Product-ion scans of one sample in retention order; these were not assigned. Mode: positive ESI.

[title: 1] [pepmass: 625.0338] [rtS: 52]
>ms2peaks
622.0290; 1000
623.0314; 181
540.0069; 112
477.9910; 42
558.0171; 36
455.9903; 23
393.9705; 22
475.9931; 22

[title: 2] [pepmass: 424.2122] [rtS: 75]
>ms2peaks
216.0544; 1000
198.0435; 954
234.0647; 354
311.1276; 346
329.1389; 107
217.0580; 78
199.0474; 77
265.1222; 67
283.1346; 63
312.1311; 59
170.0488; 56
84.9600; 50
188.0587; 50
301.1430; 46

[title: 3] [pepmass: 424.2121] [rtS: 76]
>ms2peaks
216.0544; 1000
198.0440; 920
234.0649; 355
311.1280; 317
217.0578; 88
199.0474; 84
329.1376; 80
170.0487; 72
283.1331; 64
301.1425; 58
265.1220; 57
84.9597; 49
312.1312; 49
188.0596; 48

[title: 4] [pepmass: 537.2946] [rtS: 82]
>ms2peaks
311.1293; 1000
329.1418; 556
491.2926; 191
283.1324; 154
312.1318; 148
330.1416; 90
265.1235; 89
301.1483; 86
284.1408; 37

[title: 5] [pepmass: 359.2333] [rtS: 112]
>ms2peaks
249.1570; 1000
246.1488; 384
283.1338; 143
237.1427; 135
250.1619; 107
265.1235; 106
301.1446; 106
311.1298; 60
100.1102; 30
209.1626; 30
202.1049; 24
228.1367; 24

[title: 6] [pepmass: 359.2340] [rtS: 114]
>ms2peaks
249.1575; 1000
246.1488; 502
265.1227; 130
301.1444; 101
283.1346; 88
250.1590; 77
237.1424; 72
202.1044; 51
311.1259; 50
266.1263; 29
100.1125; 28
329.1383; 26
228.1368; 23
247.1567; 23

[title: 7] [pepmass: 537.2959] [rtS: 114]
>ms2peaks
311.1277; 1000
329.1380; 670
491.2890; 234
301.1430; 166
312.1301; 149
283.1387; 145
330.1392; 145
265.1212; 128
249.1595; 108
284.1407; 54
492.2939; 50
313.1378; 40
302.1456; 30

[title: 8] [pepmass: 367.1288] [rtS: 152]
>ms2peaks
321.1219; 1000
233.0695; 887
277.0965; 694
207.0540; 487
189.0440; 465
251.0808; 447
145.0165; 343
163.0284; 205
299.0583; 108
100.9897; 99
322.1218; 87
181.0402; 83
281.0473; 73
190.0479; 71

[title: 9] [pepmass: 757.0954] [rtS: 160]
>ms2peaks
644.0106; 1000
136.0730; 132
645.0031; 100
140.0674; 72
646.0155; 52
713.9259; 41

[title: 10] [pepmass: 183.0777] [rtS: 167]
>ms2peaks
100.9908; 1000
145.0172; 944
163.0268; 845
119.0023; 370
139.0520; 357
126.0428; 203
161.0629; 167
143.0003; 167
181.0385; 124
117.0378; 112
124.9918; 103
161.0098; 94
98.9756; 89
137.0127; 88

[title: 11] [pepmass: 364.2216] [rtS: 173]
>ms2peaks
346.2102; 1000
364.2220; 777
347.2156; 149
292.1974; 109
249.1586; 101

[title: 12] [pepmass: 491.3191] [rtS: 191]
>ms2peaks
491.3217; 1000

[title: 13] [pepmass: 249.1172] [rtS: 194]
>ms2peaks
189.0435; 1000
233.0701; 755
145.0180; 745
207.0546; 543
163.0275; 518
161.0649; 473
139.0515; 423
100.9906; 386
227.1050; 322
205.0906; 279
249.1169; 279
183.0786; 254
126.0428; 132
119.0023; 124

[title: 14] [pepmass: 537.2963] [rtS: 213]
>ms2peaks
491.2905; 1000
492.2939; 388
537.2959; 121
425.2447; 69
407.2305; 62
475.3271; 59
493.2982; 43
476.3281; 41
495.2831; 37
473.2809; 29
283.1334; 27
408.2345; 25

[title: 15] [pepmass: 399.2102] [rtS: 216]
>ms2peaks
399.2085; 1000
396.7032; 214
396.2002; 133
393.2139; 123
361.1830; 106
263.0804; 91

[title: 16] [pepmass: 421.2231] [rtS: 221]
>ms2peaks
421.2205; 1000
418.2186; 147
396.2016; 113
418.7215; 107
100.1119; 89
188.9204; 86

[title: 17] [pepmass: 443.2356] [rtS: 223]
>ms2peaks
443.2348; 1000
440.2248; 132
440.7260; 127
418.7126; 45
349.1860; 41
437.2350; 38
441.2284; 37
405.2068; 33
133.0866; 30
331.1718; 22
305.1525; 21
361.1817; 20
441.7350; 19
393.2054; 17

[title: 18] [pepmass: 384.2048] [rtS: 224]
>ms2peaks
384.2027; 1000
133.0866; 85
89.0597; 57
233.0599; 43

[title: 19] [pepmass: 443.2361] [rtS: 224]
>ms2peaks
443.2381; 1000
169.0855; 79
440.7370; 73
441.7310; 73

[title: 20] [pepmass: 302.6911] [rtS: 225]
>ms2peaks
293.6860; 1000
302.6912; 773
285.1819; 407
294.1883; 315
276.1763; 163
262.1703; 147
253.1654; 134
271.1812; 125
228.1399; 107
267.1693; 102
294.6832; 101
287.1791; 93
222.1413; 82
290.1172; 73

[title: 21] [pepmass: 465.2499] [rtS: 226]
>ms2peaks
465.2483; 1000
462.2394; 150
462.7419; 118
449.2366; 40
437.2371; 35
349.1888; 29
133.0852; 28
463.2379; 28
393.2094; 23
277.0990; 20
233.0707; 17
440.2256; 17
361.1897; 16
405.2124; 16

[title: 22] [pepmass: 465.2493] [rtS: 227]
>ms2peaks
463.3243; 1000
465.2497; 616
462.2415; 80
462.7442; 60
440.2277; 43
463.2271; 37

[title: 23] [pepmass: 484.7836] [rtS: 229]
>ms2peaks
393.2089; 1000
437.2315; 871
89.0596; 822
449.2325; 787
133.0847; 777
349.1819; 632
481.2621; 606
462.2388; 587
462.7365; 577
189.0788; 442
387.2102; 439
359.2262; 416
405.2097; 397
277.1001; 368

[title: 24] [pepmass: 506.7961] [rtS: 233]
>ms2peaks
505.2607; 1000
437.2318; 993
89.0610; 903
261.1301; 868
177.1090; 854
133.0846; 764
281.0504; 764
393.2156; 687
233.0685; 639
493.2579; 632
349.1842; 590

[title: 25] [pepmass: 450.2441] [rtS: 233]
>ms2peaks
450.2430; 1000
447.7370; 69
447.2367; 65
133.0885; 53
435.3349; 41
207.0580; 28
80.9486; 28
89.0601; 26
431.2269; 26
233.0681; 23

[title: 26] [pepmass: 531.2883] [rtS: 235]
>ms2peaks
531.2883; 1000
528.2822; 88
528.7771; 48
481.2567; 29
529.2876; 23
525.2859; 18
506.2760; 18
177.1125; 18
133.0845; 17
437.2321; 16
187.0971; 16
277.0951; 15
89.0586; 15
361.1806; 14

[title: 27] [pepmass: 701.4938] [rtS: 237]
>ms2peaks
701.4936; 1000
699.3772; 5

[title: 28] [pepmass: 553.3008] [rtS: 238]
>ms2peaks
553.3010; 1000
550.2999; 83
550.7949; 53
424.1709; 25
528.2747; 21
481.2658; 21
378.2015; 20
416.2768; 19
114.0906; 17
537.2951; 17

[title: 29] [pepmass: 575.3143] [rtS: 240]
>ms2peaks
575.3134; 1000
572.3030; 80
572.8130; 46
573.3672; 38

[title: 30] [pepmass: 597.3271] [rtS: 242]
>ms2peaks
597.3276; 1000
594.8199; 46
349.1804; 44
595.3251; 42
80.9489; 32
594.3273; 27
481.2668; 24

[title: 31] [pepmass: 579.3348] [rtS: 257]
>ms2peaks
579.3367; 1000
577.3132; 122

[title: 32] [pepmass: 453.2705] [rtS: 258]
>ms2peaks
215.1278; 1000
216.1311; 181
259.1552; 120
125.0957; 78
260.1563; 49
197.1161; 44
303.1872; 40
99.0472; 40
135.0815; 40
241.1415; 30
89.0581; 28

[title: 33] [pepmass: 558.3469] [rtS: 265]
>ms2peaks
215.1276; 1000
431.1803; 384
425.1619; 265
303.1801; 179
259.1542; 159
555.1188; 140
467.1481; 139
216.1314; 103
493.1528; 90
89.0588; 88
426.1625; 60
133.0835; 57
304.1823; 53
241.1453; 50

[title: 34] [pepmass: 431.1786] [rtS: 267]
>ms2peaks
431.1785; 1000
124.9375; 140
287.0634; 131
185.1145; 42
288.0661; 11

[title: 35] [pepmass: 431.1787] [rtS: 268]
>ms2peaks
431.1784; 1000
124.9372; 149
287.0635; 134
185.1146; 43
288.0688; 13

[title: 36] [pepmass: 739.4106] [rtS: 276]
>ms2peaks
739.4092; 1000
737.4053; 44

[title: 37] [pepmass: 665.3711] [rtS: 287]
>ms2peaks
665.3728; 1000
622.0229; 204
632.3482; 53

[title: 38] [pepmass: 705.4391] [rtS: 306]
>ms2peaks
705.4395; 1000
644.0098; 115
703.4116; 46

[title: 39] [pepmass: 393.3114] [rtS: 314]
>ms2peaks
375.3007; 1000
266.2486; 994
393.3132; 830
267.2487; 190
376.3073; 102
231.2094; 96
109.1024; 67
305.2159; 62
196.1706; 59
127.0883; 54
283.2702; 52
96.0844; 51
375.2477; 50
123.1154; 47

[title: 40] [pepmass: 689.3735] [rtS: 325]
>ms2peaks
689.3746; 1000
687.4308; 84
687.3699; 41

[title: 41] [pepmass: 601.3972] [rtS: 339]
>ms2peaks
601.3935; 1000
323.2610; 32
599.3714; 23
598.3635; 20
599.3173; 11

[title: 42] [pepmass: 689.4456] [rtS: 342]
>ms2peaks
689.4453; 1000
323.2581; 84
686.4221; 32
687.4268; 20
324.2615; 17

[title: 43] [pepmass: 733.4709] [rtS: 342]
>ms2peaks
733.4717; 1000
730.4266; 31
323.2571; 24

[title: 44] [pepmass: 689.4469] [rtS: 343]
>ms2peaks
689.4449; 1000
687.4286; 61
323.2578; 56
324.2624; 22
686.4207; 20

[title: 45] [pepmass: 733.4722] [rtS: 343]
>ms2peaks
733.4703; 1000
731.4506; 30
730.4308; 20

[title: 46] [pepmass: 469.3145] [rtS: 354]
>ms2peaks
469.3140; 1000
259.1154; 605
261.1306; 60
260.1203; 58
171.0627; 45
173.0787; 36
467.3012; 16

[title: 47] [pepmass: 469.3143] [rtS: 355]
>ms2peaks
469.3139; 1000
259.1161; 350
171.0620; 86
173.0797; 49
260.1190; 46
215.0882; 39
261.1299; 28
217.1061; 21
365.2643; 17
321.2399; 16
319.2234; 14
129.0514; 13
363.2521; 11
467.2963; 10

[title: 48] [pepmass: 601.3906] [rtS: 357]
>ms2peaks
601.3952; 1000
599.3749; 475
259.1185; 100
303.1417; 76
391.1956; 45
185.1540; 40
200.9531; 37
215.0882; 33
311.1308; 26
262.9176; 25

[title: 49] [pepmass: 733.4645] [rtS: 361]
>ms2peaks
733.4702; 1000
731.4562; 501
343.1291; 36

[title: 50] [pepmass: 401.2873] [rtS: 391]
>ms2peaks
401.2887; 1000
296.2950; 300
297.2961; 78
115.9606; 35

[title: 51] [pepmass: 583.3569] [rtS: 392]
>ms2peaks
583.3583; 1000
307.2630; 127
580.4019; 60
558.0234; 48

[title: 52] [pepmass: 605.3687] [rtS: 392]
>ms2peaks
605.3687; 1000
307.2630; 69
308.2675; 46

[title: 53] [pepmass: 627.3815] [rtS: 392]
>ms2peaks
627.3820; 1000
624.0314; 435
625.0423; 94
561.3505; 72
133.0859; 66
307.2591; 61
560.0253; 47
89.0607; 44
542.0203; 39
624.3672; 36

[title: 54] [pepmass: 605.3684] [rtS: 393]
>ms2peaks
605.3676; 1000
80.9492; 48
602.0222; 46
109.0984; 44
602.3542; 44

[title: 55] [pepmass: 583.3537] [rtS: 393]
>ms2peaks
583.3554; 1000
307.2647; 84
133.0848; 60
581.8442; 52

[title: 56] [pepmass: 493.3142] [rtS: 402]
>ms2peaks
493.3133; 1000
104.1049; 31

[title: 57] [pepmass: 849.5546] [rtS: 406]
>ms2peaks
849.5552; 1000
226.9493; 17
847.5336; 14
216.9256; 9

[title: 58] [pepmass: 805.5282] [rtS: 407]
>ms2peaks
805.5292; 1000
803.5006; 15
802.5043; 12
308.2615; 10

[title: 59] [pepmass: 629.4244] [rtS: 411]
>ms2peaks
629.4221; 1000
227.1996; 55
226.9495; 26
626.3834; 26
627.3876; 24
128.9535; 19
343.2206; 19

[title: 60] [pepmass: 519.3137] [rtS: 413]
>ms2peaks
519.3139; 1000
227.2002; 120
275.1534; 34
228.2049; 25
239.1326; 15
517.3680; 14
89.0613; 13

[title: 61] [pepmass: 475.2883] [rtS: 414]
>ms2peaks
475.2883; 1000
227.2002; 139
473.3445; 34
228.2061; 32

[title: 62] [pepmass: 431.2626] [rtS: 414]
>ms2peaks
431.2615; 1000
227.2011; 439
228.2051; 65
429.3268; 51
89.0585; 39
428.2567; 38
90.9777; 38
174.0768; 37
428.7538; 30
196.0857; 29
133.0839; 26
73.0277; 25
87.0443; 24
226.9518; 19

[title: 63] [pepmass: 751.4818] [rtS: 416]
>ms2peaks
751.4813; 1000

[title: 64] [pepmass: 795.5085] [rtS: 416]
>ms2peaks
795.5070; 1000
663.4283; 40
664.4321; 8
619.4097; 5

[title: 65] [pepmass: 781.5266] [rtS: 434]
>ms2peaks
781.5276; 1000
158.9644; 69
128.9561; 63
200.9507; 60
390.8636; 48

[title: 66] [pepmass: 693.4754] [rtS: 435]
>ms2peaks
693.4775; 1000
226.9496; 170
216.9217; 152
218.9232; 50
200.9521; 47

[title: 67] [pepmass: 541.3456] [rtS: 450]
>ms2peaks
541.3481; 1000
200.9564; 74
215.1300; 32
128.9554; 28

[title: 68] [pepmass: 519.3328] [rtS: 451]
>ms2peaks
519.3313; 1000
128.9536; 43
385.1803; 33

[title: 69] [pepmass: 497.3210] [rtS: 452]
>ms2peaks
497.3180; 1000
158.9638; 47
90.9781; 29
226.9526; 25

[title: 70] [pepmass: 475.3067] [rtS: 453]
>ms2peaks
475.3063; 1000
200.9521; 32
103.0762; 20

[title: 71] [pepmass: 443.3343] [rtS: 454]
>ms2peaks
443.3330; 1000

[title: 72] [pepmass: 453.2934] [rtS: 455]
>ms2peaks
453.2921; 1000
333.1945; 26

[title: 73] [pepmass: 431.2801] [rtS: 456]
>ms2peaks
431.2781; 1000
311.2933; 160
90.9760; 114
158.9666; 78
226.9514; 65

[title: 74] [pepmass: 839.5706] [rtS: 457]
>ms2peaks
839.5706; 1000
226.9501; 17
90.9780; 9
362.9298; 6
200.9523; 6

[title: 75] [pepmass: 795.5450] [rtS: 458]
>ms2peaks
795.5443; 1000

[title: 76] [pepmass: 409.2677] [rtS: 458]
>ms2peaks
409.2633; 1000
273.1847; 597

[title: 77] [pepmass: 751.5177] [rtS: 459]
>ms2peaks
751.5177; 1000

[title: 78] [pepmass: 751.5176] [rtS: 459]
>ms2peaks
751.5179; 1000

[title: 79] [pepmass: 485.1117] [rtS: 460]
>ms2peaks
485.1116; 1000
265.0842; 38

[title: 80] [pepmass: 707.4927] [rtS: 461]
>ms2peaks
707.4926; 1000

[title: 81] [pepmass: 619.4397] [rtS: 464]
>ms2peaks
619.4398; 1000
540.0067; 77
477.9876; 27
558.0195; 22
455.9913; 15
393.9719; 14
475.9936; 12
413.9792; 12
415.9726; 11
331.9543; 8
351.9608; 8
457.9816; 7
541.0098; 7

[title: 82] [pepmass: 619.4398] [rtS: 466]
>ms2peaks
619.4400; 1000
540.0062; 775
477.9911; 261
558.0168; 219
475.9968; 156
455.9894; 144
393.9715; 125
415.9746; 121
413.9786; 117
541.0060; 68
331.9591; 63
457.9815; 61
289.9448; 54
351.9637; 52

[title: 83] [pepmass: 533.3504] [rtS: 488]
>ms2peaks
533.3480; 1000
200.9529; 102
531.3576; 54
128.9525; 49

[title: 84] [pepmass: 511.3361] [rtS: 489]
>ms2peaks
511.3350; 1000
256.2661; 54
283.2654; 52

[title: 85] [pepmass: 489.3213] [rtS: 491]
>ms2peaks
489.3206; 1000
226.9529; 67
487.3618; 56
216.9226; 37

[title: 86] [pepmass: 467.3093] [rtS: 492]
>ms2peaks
467.3081; 1000
128.9510; 58

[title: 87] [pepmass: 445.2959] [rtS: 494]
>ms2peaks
445.2941; 1000
128.9523; 88

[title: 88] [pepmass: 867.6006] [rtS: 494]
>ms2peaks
867.6017; 1000
226.9506; 28
158.9644; 10
336.9235; 9
394.8792; 8
410.8575; 7
128.9544; 7

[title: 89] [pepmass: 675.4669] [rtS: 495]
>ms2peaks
675.4640; 1000
200.9517; 378
336.9258; 139
216.9189; 98
226.9499; 81
158.9618; 55
128.9509; 46

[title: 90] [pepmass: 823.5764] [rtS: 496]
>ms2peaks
823.5755; 1000
226.9520; 18
158.9636; 9
216.9248; 7
200.9504; 6

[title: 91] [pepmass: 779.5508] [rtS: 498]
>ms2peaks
779.5494; 1000

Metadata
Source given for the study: Marine Sediment
Instrument: impact
Sample: method: C18 RP-UHPLC, positive mode, Bruker maXis Impact; extract: 50% methanol; material: marine reef sediment
Study: SEED Sediment Samples Dec 2018
